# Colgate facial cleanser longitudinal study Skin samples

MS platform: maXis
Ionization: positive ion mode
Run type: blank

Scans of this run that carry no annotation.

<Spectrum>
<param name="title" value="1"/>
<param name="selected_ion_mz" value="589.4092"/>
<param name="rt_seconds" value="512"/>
<mass_to_charge>96.055 111.081 199.156 207.137 213.167 215.181 227.169 241.184 247.134 263.164 275.155 287.167 307.165 307.187 308.197 333.168 335.185 385.247 406.197 573.406 587.386 589.407</mass_to_charge>
<RelativeIntensity>66 65 61 88 80 68 59 73 90 77 61 64 65 73 78 338 124 61 65 60 288 999</RelativeIntensity>
</Spectrum>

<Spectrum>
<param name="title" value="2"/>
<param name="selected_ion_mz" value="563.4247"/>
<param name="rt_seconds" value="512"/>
<mass_to_charge>105.074 111.082 124.111 127.083 151.077 151.112 159.120 165.087 175.111 183.148 221.093 277.137 291.160 299.313 305.175 307.188 308.190 465.324 560.416 561.362 561.415 563.419</mass_to_charge>
<RelativeIntensity>113 98 113 124 102 136 144 118 131 100 118 93 103 111 121 999 147 103 108 188 634 909</RelativeIntensity>
</Spectrum>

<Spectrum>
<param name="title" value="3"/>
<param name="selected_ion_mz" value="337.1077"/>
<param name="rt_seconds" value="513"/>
<mass_to_charge>137.092 153.127 165.132 166.081 182.120 189.126 197.119 207.209 209.223 211.163 223.060 296.292 303.306 319.182 321.256 322.329 323.932 335.174 335.222 337.106</mass_to_charge>
<RelativeIntensity>135 199 160 196 88 128 86 88 34 135 83 103 101 96 74 130 96 152 137 999</RelativeIntensity>
</Spectrum>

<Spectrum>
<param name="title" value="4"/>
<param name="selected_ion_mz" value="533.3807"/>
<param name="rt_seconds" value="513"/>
<mass_to_charge>91.057 105.001 143.103 165.133 175.105 181.047 189.130 204.093 216.150 223.178 233.156 249.111 250.268 260.229 262.250 263.161 277.174 282.277 345.244 435.354 531.374 533.379</mass_to_charge>
<RelativeIntensity>20 29 25 24 25 20 22 24 23 25 30 36 23 25 39 20 34 21 21 24 50 999</RelativeIntensity>
</Spectrum>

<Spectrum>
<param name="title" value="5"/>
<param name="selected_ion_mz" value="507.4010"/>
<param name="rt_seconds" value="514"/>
<mass_to_charge>109.063 133.104 135.078 163.111 165.088 167.110 173.134 183.139 209.109 221.072 223.132 247.239 249.198 251.161 257.225 365.324 381.324 392.199 491.376 493.362 505.384 507.402</mass_to_charge>
<RelativeIntensity>151 110 168 115 119 119 114 98 141 100 458 112 129 281 105 131 122 120 249 114 234 999</RelativeIntensity>
</Spectrum>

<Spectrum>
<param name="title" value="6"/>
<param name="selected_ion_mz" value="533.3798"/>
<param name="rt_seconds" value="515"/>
<mass_to_charge>149.058 165.134 173.084 193.196 205.089 235.170 249.107 251.126 255.223 259.168 262.262 277.148 278.139 291.202 399.228 450.360 453.376 517.384 531.326 531.365 531.395 533.379</mass_to_charge>
<RelativeIntensity>27 28 31 25 41 53 29 24 25 34 23 31 34 25 25 25 31 27 38 95 51 999</RelativeIntensity>
</Spectrum>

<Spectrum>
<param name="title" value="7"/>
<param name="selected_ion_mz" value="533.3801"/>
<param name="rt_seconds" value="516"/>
<mass_to_charge>135.077 139.072 153.088 177.103 193.121 194.124 194.158 229.159 233.131 249.103 272.259 275.119 295.146 331.227 404.289 435.351 495.397 516.467 517.382 531.372 531.414 533.382</mass_to_charge>
<RelativeIntensity>19 19 23 21 39 18 30 24 18 20 22 42 22 20 18 18 25 19 21 56 38 999</RelativeIntensity>
</Spectrum>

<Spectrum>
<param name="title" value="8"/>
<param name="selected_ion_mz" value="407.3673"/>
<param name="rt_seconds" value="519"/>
<mass_to_charge>81.069 103.040 106.071 107.085 109.101 119.033 161.122 171.114 175.144 177.163 187.147 189.164 191.179 194.171 197.132 203.172 205.201 215.176 217.197 223.146 229.199 231.208</mass_to_charge>
<RelativeIntensity>437 437 431 974 799 425 518 443 643 525 487 500 599 618 412 668 474 668 999 443 500 637</RelativeIntensity>
</Spectrum>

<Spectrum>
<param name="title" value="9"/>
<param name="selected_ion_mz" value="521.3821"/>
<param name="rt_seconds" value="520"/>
<mass_to_charge>85.062 93.069 109.068 113.058 119.089 165.090 165.126 175.071 186.137 207.133 221.152 223.163 239.163 249.176 264.153 298.341 422.363 505.411 518.393 519.352 519.403 521.380</mass_to_charge>
<RelativeIntensity>80 75 85 86 95 93 80 76 97 84 117 79 174 76 109 101 76 80 97 261 163 999</RelativeIntensity>
</Spectrum>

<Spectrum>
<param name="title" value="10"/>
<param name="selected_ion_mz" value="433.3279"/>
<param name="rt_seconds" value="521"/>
<mass_to_charge>123.078 128.073 149.053 161.096 177.032 177.085 178.122 179.144 181.166 193.199 204.108 219.171 233.226 239.153 253.195 263.153 265.139 302.121 373.241 397.227 413.375 433.326</mass_to_charge>
<RelativeIntensity>77 71 170 100 110 72 89 119 74 85 72 109 92 83 57 62 81 92 69 110 74 999</RelativeIntensity>
</Spectrum>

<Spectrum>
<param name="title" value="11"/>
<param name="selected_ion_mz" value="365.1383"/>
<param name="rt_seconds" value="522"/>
<mass_to_charge>125.092 165.053 253.140 277.205 303.204 304.247 305.101 309.214 329.213 337.345 346.235 347.149 347.271 348.301 361.825 363.219</mass_to_charge>
<RelativeIntensity>389 486 248 230 583 566 557 513 398 575 230 265 177 389 186 999</RelativeIntensity>
</Spectrum>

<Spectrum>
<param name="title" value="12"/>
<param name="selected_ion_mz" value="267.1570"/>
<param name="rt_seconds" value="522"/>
<mass_to_charge>96.052 167.102 173.135 185.122 209.152 213.085 231.182 249.148 250.150 251.158 267.156</mass_to_charge>
<RelativeIntensity>107 111 48 94 85 131 153 175 170 107 999</RelativeIntensity>
</Spectrum>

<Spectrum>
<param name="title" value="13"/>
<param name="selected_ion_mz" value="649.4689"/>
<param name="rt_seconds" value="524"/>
<mass_to_charge>85.065 127.077 140.114 157.119 175.129 195.103 215.164 253.193 269.252 295.189 311.301 320.227 362.187 371.246 376.219 391.236 392.379 407.282 427.276 429.369 646.459 647.444</mass_to_charge>
<RelativeIntensity>229 262 313 536 337 223 334 217 322 400 247 211 217 238 271 253 259 256 223 253 313 999</RelativeIntensity>
</Spectrum>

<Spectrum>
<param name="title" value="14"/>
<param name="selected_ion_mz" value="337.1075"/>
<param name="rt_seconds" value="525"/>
<mass_to_charge>86.060 131.083 165.126 209.081 240.230 249.253 257.139 258.174 318.213 320.339 321.315 322.308 335.176 335.281 337.104</mass_to_charge>
<RelativeIntensity>153 96 137 85 90 104 61 113 106 66 193 66 186 123 999</RelativeIntensity>
</Spectrum>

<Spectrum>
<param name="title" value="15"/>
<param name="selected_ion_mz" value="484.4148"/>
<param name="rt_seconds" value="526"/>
<mass_to_charge>95.049 101.061 109.102 110.102 113.096 121.097 123.079 123.116 149.131 170.112 172.118 175.144 186.149 205.139 210.124 211.131 379.357 425.382 427.357 465.326 466.384 484.417</mass_to_charge>
<RelativeIntensity>73 85 102 73 108 74 78 71 85 99 85 113 81 80 89 85 105 75 145 89 84 999</RelativeIntensity>
</Spectrum>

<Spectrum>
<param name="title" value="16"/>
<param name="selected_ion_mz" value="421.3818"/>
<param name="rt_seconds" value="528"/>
<mass_to_charge>95.084 98.057 121.063 161.131 176.133 177.170 180.989 204.180 205.197 242.202 251.087 259.241 275.209 293.175 321.156 367.198 367.230 403.236 407.364 419.248 419.364 421.385</mass_to_charge>
<RelativeIntensity>286 183 151 238 154 218 154 170 235 186 463 206 183 244 196 177 170 209 196 379 411 999</RelativeIntensity>
</Spectrum>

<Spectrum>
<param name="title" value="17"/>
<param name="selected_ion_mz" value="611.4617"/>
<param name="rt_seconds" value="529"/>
<mass_to_charge>103.043 111.078 135.122 181.122 183.098 184.131 206.167 210.118 211.133 219.096 221.119 261.166 277.177 279.186 293.175 295.187 296.193 423.359 424.365 594.445 609.422 611.459</mass_to_charge>
<RelativeIntensity>129 140 158 111 247 120 103 238 120 123 117 103 143 140 150 816 317 999 238 108 127 215</RelativeIntensity>
</Spectrum>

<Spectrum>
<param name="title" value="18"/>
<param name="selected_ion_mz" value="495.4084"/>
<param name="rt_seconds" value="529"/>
<mass_to_charge>107.084 109.065 111.113 127.053 137.098 139.114 149.096 163.110 167.115 191.105 193.123 203.141 215.107 223.169 239.161 277.106 361.206 475.303 477.394 493.368 493.408 495.404</mass_to_charge>
<RelativeIntensity>118 118 126 138 161 119 214 290 118 268 999 256 135 202 164 116 111 116 131 114 214 131</RelativeIntensity>
</Spectrum>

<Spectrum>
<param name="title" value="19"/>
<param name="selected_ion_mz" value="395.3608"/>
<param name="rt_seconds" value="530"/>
<mass_to_charge>97.068 112.123 113.063 119.089 121.100 130.082 139.109 145.105 148.115 157.124 183.103 191.112 207.138 237.159 239.162 267.199 295.220 313.165 350.286 377.230 393.341 395.365</mass_to_charge>
<RelativeIntensity>179 124 164 142 476 135 525 314 106 102 129 160 108 124 113 186 115 115 135 111 443 999</RelativeIntensity>
</Spectrum>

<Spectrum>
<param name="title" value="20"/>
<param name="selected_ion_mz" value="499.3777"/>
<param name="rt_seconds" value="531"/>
<mass_to_charge>140.112 147.126 148.126 175.150 213.151 223.163 238.167 239.234 243.135 243.167 253.221 259.135 261.155 321.279 373.337 399.241 455.375 478.383 497.242 497.389 497.473 499.376</mass_to_charge>
<RelativeIntensity>86 72 67 57 60 67 94 59 162 61 59 56 81 75 57 77 57 51 56 92 60 999</RelativeIntensity>
</Spectrum>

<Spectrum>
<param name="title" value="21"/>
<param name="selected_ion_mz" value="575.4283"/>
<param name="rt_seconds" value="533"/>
<mass_to_charge>95.084 123.123 124.087 125.059 165.137 193.130 233.157 239.147 253.181 275.164 277.217 292.198 293.174 317.167 319.188 320.193 329.263 443.361 528.359 541.463 573.418 575.423</mass_to_charge>
<RelativeIntensity>51 69 83 64 86 51 57 60 51 94 78 67 215 72 999 142 51 54 59 52 195 931</RelativeIntensity>
</Spectrum>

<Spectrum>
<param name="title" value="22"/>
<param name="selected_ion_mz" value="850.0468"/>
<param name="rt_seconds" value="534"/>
<mass_to_charge>137.095 173.151 228.909 231.196 233.180 359.942 363.290 471.962 563.963 655.968 675.986 696.007 773.595 807.996 809.019 810.015 847.574 847.625 848.542 850.054</mass_to_charge>
<RelativeIntensity>33 32 33 46 32 49 33 38 49 34 63 51 31 999 164 54 38 34 48 656</RelativeIntensity>
</Spectrum>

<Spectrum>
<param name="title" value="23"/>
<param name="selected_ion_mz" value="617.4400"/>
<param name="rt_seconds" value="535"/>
<mass_to_charge>145.099 150.136 160.117 187.097 189.110 203.147 207.140 217.084 261.151 281.247 282.260 295.242 309.277 334.168 361.196 383.361 393.357 409.338 411.360 615.417 615.519 617.438</mass_to_charge>
<RelativeIntensity>69 78 101 98 77 90 123 74 139 100 82 102 69 78 86 157 105 93 212 199 110 999</RelativeIntensity>
</Spectrum>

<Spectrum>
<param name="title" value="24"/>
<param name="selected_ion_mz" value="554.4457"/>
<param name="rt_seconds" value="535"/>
<mass_to_charge>101.098 117.089 133.095 153.095 153.121 157.087 191.146 211.133 217.203 249.146 259.161 268.007 279.189 280.201 297.203 298.219 328.327 335.222 355.196 409.300 537.423 552.636</mass_to_charge>
<RelativeIntensity>253 209 212 298 261 205 216 999 302 242 429 216 220 410 250 324 216 261 224 246 276 246</RelativeIntensity>
</Spectrum>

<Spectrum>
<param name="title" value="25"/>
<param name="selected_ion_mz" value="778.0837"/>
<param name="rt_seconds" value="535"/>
<mass_to_charge>125.070 137.098 181.082 237.156 241.943 331.210 353.184 361.242 389.938 392.998 407.273 441.271 561.964 661.584 693.993 695.018 736.037 737.033 774.544 775.522 776.573 778.083</mass_to_charge>
<RelativeIntensity>91 105 162 94 98 110 93 91 136 102 93 122 112 89 999 187 105 112 115 176 199 164</RelativeIntensity>
</Spectrum>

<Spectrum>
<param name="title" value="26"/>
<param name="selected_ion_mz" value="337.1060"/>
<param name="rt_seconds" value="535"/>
<mass_to_charge>97.065 115.077 117.088 139.145 151.097 158.103 166.083 167.112 239.132 247.233 275.200 283.144 321.309 335.174 337.103</mass_to_charge>
<RelativeIntensity>184 295 249 258 304 203 414 322 78 253 207 212 262 161 999</RelativeIntensity>
</Spectrum>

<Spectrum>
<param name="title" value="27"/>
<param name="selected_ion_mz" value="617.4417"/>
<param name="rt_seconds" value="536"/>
<mass_to_charge>115.075 135.077 171.123 173.135 239.174 259.162 273.187 331.151 333.166 335.183 341.267 361.195 361.236 362.200 362.228 363.209 409.338 411.348 412.355 614.404 615.404 617.435</mass_to_charge>
<RelativeIntensity>68 77 65 79 63 57 56 73 143 91 53 85 97 51 54 53 74 73 99 54 127 999</RelativeIntensity>
</Spectrum>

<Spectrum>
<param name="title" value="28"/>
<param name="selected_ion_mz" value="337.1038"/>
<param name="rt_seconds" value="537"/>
<mass_to_charge>159.115 175.120 227.221 247.103 319.225 319.268 321.316 322.312 335.130 335.183 335.206</mass_to_charge>
<RelativeIntensity>632 602 999 279 529 485 852 587 793 602 866</RelativeIntensity>
</Spectrum>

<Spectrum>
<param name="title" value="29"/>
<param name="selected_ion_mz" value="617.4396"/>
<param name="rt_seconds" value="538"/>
<mass_to_charge>127.112 139.114 159.122 203.136 205.154 215.142 225.160 236.136 266.152 281.247 299.166 333.173 334.171 335.187 343.231 345.252 411.360 445.292 549.374 615.423 615.509 617.439</mass_to_charge>
<RelativeIntensity>48 71 48 52 71 71 50 62 57 70 48 117 54 57 62 74 114 71 52 138 54 999</RelativeIntensity>
</Spectrum>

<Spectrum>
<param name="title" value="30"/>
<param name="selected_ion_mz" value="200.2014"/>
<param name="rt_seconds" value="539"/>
<mass_to_charge>159.106 167.097 181.151 200.200</mass_to_charge>
<RelativeIntensity>99 142 134 999</RelativeIntensity>
</Spectrum>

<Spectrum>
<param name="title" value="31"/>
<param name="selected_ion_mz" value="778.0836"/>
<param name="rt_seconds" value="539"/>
<mass_to_charge>107.081 123.079 123.116 155.077 177.088 189.051 233.165 233.981 235.134 297.933 334.072 429.962 449.963 561.974 562.988 693.995 695.002 736.030 737.040 775.508 776.540 778.086</mass_to_charge>
<RelativeIntensity>83 69 59 68 62 62 87 59 70 147 67 88 87 100 92 999 153 206 82 76 67 397</RelativeIntensity>
</Spectrum>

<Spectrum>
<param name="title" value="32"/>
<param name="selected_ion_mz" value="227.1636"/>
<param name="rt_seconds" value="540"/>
<mass_to_charge>93.067 99.044 109.102 123.082 124.116 151.113 173.137 183.172 199.145 209.161 227.160</mass_to_charge>
<RelativeIntensity>246 547 683 874 216 321 166 301 176 75 999</RelativeIntensity>
</Spectrum>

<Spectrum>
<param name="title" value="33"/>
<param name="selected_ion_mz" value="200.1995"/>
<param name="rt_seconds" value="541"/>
<mass_to_charge>111.118 200.201</mass_to_charge>
<RelativeIntensity>113 999</RelativeIntensity>
</Spectrum>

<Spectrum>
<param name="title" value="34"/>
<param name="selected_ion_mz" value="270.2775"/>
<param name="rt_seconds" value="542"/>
<mass_to_charge>169.084 169.121 179.106 193.084 211.185 228.126 230.136 252.237</mass_to_charge>
<RelativeIntensity>424 832 197 590 348 999 605 847</RelativeIntensity>
</Spectrum>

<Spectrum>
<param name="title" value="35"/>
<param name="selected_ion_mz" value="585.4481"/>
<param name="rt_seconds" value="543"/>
<mass_to_charge>79.054 111.078 191.139 199.148 225.120 226.166 241.216 267.120 287.099 301.179 303.153 317.170 380.340 395.375 397.344 397.385 411.364 412.368 413.372 567.492 569.380 583.442</mass_to_charge>
<RelativeIntensity>46 46 58 43 48 46 42 40 48 40 56 115 60 40 115 71 999 366 90 44 57 74</RelativeIntensity>
</Spectrum>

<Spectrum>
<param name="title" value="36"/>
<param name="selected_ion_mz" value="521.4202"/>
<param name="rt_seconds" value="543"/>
<mass_to_charge>111.043 121.100 123.119 128.105 133.091 137.097 142.078 151.083 179.108 180.103 191.105 203.140 208.111 209.116 235.132 267.196 286.275 379.356 480.513 503.343 519.329 519.408</mass_to_charge>
<RelativeIntensity>240 229 217 203 214 269 229 310 254 203 317 206 203 999 299 214 277 295 332 273 221 774</RelativeIntensity>
</Spectrum>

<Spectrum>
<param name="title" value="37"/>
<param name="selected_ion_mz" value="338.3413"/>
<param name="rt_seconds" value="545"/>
<mass_to_charge>93.066 111.116 118.093 127.115 163.110 173.100 211.169 267.017 279.082 283.210 293.171 301.223 303.076 319.277 322.310 325.085 338.346</mass_to_charge>
<RelativeIntensity>244 130 210 275 145 216 204 117 136 176 404 130 120 71 308 77 999</RelativeIntensity>
</Spectrum>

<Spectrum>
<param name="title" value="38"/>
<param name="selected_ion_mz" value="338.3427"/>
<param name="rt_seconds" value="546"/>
<mass_to_charge>85.064 97.100 121.095 170.140 221.147 277.188 291.184 303.301 304.294 321.179 336.185</mass_to_charge>
<RelativeIntensity>621 597 597 134 268 999 450 572 475 682 646</RelativeIntensity>
</Spectrum>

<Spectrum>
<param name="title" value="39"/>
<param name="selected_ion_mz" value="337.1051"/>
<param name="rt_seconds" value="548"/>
<mass_to_charge>85.028 89.059 111.081 114.086 125.098 179.117 181.125 195.123 195.173 209.185 221.073 229.047 268.265 291.156 303.310 317.215 321.266 321.313 322.324 335.186 335.229 337.103</mass_to_charge>
<RelativeIntensity>95 120 51 80 109 74 98 63 57 83 74 100 77 83 68 74 61 66 54 81 95 999</RelativeIntensity>
</Spectrum>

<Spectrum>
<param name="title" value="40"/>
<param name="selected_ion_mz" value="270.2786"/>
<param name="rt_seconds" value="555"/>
<mass_to_charge>95.047 175.115 179.110 228.119 238.100 251.204 253.187 254.220 270.282</mass_to_charge>
<RelativeIntensity>144 74 70 134 61 92 67 87 999</RelativeIntensity>
</Spectrum>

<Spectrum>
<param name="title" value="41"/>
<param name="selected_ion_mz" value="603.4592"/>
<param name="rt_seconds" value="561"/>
<mass_to_charge>122.099 163.118 173.134 177.107 188.152 193.124 259.158 269.253 303.187 319.191 320.195 321.206 328.229 345.242 346.240 382.384 414.361 542.347 567.399 600.472 601.449 603.459</mass_to_charge>
<RelativeIntensity>88 149 187 85 120 109 85 143 94 999 350 223 96 103 94 87 96 88 95 91 277 639</RelativeIntensity>
</Spectrum>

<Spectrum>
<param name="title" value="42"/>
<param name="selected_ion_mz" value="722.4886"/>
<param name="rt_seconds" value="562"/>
<mass_to_charge>117.093 138.099 217.171 233.173 275.242 327.068 378.248 383.147 439.210 440.207 444.267 446.301 495.266 496.263 551.333 552.331 607.399 608.388 663.455 664.471 719.496 720.514</mass_to_charge>
<RelativeIntensity>277 140 124 131 148 242 140 168 443 139 129 124 423 221 642 208 567 186 999 237 124 124</RelativeIntensity>
</Spectrum>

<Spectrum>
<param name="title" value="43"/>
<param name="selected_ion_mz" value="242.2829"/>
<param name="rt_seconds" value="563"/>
<mass_to_charge>109.106 127.015 168.053 180.159 180.180 183.138 190.000 207.139 207.178 225.138</mass_to_charge>
<RelativeIntensity>397 351 282 389 595 168 374 999 336 427</RelativeIntensity>
</Spectrum>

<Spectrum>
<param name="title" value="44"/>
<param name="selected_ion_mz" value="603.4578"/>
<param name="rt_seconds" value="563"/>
<mass_to_charge>89.060 93.065 161.095 183.100 183.122 189.115 231.152 235.209 269.244 273.145 275.215 299.242 307.230 317.169 319.185 320.186 321.211 327.314 345.246 600.448 601.444 603.463</mass_to_charge>
<RelativeIntensity>245 189 198 245 192 207 163 165 180 165 171 248 189 171 999 234 168 163 222 216 174 996</RelativeIntensity>
</Spectrum>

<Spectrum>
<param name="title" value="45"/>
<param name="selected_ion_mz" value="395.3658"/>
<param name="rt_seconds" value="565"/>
<mass_to_charge>95.083 109.063 113.026 123.115 127.079 149.131 159.119 161.130 205.197 209.085 211.105 227.172 235.167 249.180 255.211 289.294 294.140 298.276 335.197 359.270 393.230 395.370</mass_to_charge>
<RelativeIntensity>407 278 426 204 268 245 615 240 287 204 227 301 204 250 264 583 204 208 236 268 500 999</RelativeIntensity>
</Spectrum>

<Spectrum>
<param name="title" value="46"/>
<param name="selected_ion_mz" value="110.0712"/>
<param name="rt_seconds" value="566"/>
<mass_to_charge>109.075 109.098 110.072 110.540</mass_to_charge>
<RelativeIntensity>263 141 999 39</RelativeIntensity>
</Spectrum>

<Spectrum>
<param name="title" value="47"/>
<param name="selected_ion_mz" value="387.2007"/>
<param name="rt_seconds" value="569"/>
<mass_to_charge>98.987 169.091 225.038 225.071 252.136 275.127 287.129 299.048 300.052 309.194 327.221 333.242 351.225 385.259 385.292 387.197</mass_to_charge>
<RelativeIntensity>282 217 161 83 181 113 116 107 152 80 113 113 184 253 98 999</RelativeIntensity>
</Spectrum>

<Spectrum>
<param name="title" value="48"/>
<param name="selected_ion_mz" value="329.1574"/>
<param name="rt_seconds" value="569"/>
<mass_to_charge>139.014 161.132 167.107 169.087 169.121 194.169 196.098 203.069 217.159 224.139 235.174 269.131 270.274 288.043 293.202 309.196 310.308 327.250 329.155</mass_to_charge>
<RelativeIntensity>276 161 165 195 165 188 168 214 253 176 241 184 214 337 199 138 184 268 999</RelativeIntensity>
</Spectrum>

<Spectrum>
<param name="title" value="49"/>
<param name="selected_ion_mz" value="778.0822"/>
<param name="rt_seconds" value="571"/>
<mass_to_charge>209.115 221.230 225.934 227.207 317.949 320.926 333.247 359.030 409.939 429.951 439.994 461.299 463.296 469.970 541.970 561.960 693.987 694.987 736.042 737.046 775.576 778.084</mass_to_charge>
<RelativeIntensity>54 54 83 53 94 57 60 63 52 117 56 56 60 56 69 161 999 138 396 112 67 368</RelativeIntensity>
</Spectrum>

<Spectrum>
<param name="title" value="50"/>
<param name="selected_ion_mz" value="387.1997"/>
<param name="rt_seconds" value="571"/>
<mass_to_charge>114.061 134.103 171.114 197.115 227.196 265.134 317.221 327.217 340.345 341.185 349.193 351.210 369.240 385.191 385.263 387.201</mass_to_charge>
<RelativeIntensity>164 133 40 52 95 93 207 143 109 93 107 105 95 133 395 999</RelativeIntensity>
</Spectrum>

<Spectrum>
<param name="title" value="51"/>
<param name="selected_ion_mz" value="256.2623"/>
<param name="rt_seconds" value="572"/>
<mass_to_charge>137.091 139.037 169.082 199.179 239.179 239.229 256.266</mass_to_charge>
<RelativeIntensity>110 168 164 116 41 192 999</RelativeIntensity>
</Spectrum>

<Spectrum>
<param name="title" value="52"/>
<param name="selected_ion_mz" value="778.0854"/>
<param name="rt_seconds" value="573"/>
<mass_to_charge>177.156 215.973 230.928 246.918 291.212 297.930 298.929 310.288 317.938 389.936 409.952 425.391 429.948 449.963 541.969 561.973 563.966 693.992 694.994 736.036 775.617 778.078</mass_to_charge>
<RelativeIntensity>58 58 63 56 68 97 61 79 206 71 59 56 152 93 91 106 64 999 180 260 80 357</RelativeIntensity>
</Spectrum>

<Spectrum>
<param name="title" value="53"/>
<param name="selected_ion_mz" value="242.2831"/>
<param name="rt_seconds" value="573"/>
<mass_to_charge>139.078 165.091 186.085 226.146 242.280</mass_to_charge>
<RelativeIntensity>241 224 284 51 999</RelativeIntensity>
</Spectrum>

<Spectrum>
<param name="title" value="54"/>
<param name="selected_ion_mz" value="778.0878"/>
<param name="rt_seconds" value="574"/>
<mass_to_charge>109.098 155.104 166.084 171.117 177.109 227.159 255.228 301.212 317.937 347.228 411.275 429.945 447.312 449.951 465.339 501.323 561.967 693.990 736.046 737.027 775.553 778.079</mass_to_charge>
<RelativeIntensity>52 59 49 59 45 43 59 42 71 50 46 89 40 120 61 43 151 999 430 79 54 268</RelativeIntensity>
</Spectrum>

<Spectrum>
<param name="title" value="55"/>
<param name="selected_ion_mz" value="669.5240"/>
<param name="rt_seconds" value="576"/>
<mass_to_charge>117.089 120.091 149.134 175.130 182.156 189.125 193.121 207.142 227.133 249.215 252.133 273.251 277.186 285.000 295.185 305.262 312.293 327.137 361.239 666.617 667.563 669.533</mass_to_charge>
<RelativeIntensity>73 71 61 69 69 77 58 71 67 58 77 72 78 77 92 70 58 61 67 113 132 999</RelativeIntensity>
</Spectrum>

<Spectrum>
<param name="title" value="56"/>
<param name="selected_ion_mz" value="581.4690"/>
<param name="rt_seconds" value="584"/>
<mass_to_charge>105.064 111.082 189.113 211.132 262.252 265.216 282.210 282.283 296.202 325.149 395.361 395.398 396.378 397.378 400.179 411.367 413.363 544.507 561.459 561.538 562.552 581.475</mass_to_charge>
<RelativeIntensity>103 111 107 71 119 90 72 139 89 72 192 72 105 81 67 139 84 112 75 67 126 999</RelativeIntensity>
</Spectrum>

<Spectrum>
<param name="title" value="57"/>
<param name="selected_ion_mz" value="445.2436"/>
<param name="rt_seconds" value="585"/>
<mass_to_charge>123.116 125.093 139.079 148.069 151.146 155.101 169.081 185.131 237.163 278.142 341.180 357.188 359.023 369.202 399.223 411.294 441.047 443.256 443.284 443.334 445.242</mass_to_charge>
<RelativeIntensity>168 187 112 240 171 266 207 194 194 207 118 125 355 151 99 145 62 174 145 141 999</RelativeIntensity>
</Spectrum>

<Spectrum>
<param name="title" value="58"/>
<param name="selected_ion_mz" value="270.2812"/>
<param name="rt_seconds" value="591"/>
<mass_to_charge>171.085 191.146 228.233 234.159 251.150 270.279</mass_to_charge>
<RelativeIntensity>126 112 131 75 96 999</RelativeIntensity>
</Spectrum>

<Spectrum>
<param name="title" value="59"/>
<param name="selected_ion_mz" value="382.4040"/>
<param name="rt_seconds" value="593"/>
<mass_to_charge>147.119 209.189 210.184 215.179 234.155 235.102 242.248 274.264 275.282 326.243 337.221 338.344 340.131 342.093 363.371</mass_to_charge>
<RelativeIntensity>564 529 999 834 764 494 341 670 423 447 693 764 611 423 611</RelativeIntensity>
</Spectrum>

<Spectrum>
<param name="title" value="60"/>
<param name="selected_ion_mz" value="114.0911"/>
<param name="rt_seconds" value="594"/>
<mass_to_charge>113.035 113.069 114.091</mass_to_charge>
<RelativeIntensity>105 264 999</RelativeIntensity>
</Spectrum>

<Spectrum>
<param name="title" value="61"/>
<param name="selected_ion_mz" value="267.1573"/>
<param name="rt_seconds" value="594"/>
<mass_to_charge>163.111 191.101 223.147 267.155</mass_to_charge>
<RelativeIntensity>48 61 60 999</RelativeIntensity>
</Spectrum>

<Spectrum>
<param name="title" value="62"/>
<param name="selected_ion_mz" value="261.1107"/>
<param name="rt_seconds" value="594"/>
<mass_to_charge>125.078 162.102 243.137 259.188 259.285 261.107</mass_to_charge>
<RelativeIntensity>182 202 205 182 76 999</RelativeIntensity>
</Spectrum>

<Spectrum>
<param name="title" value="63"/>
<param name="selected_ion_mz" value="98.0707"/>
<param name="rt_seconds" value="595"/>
<mass_to_charge>97.072 98.070 98.097</mass_to_charge>
<RelativeIntensity>215 999 133</RelativeIntensity>
</Spectrum>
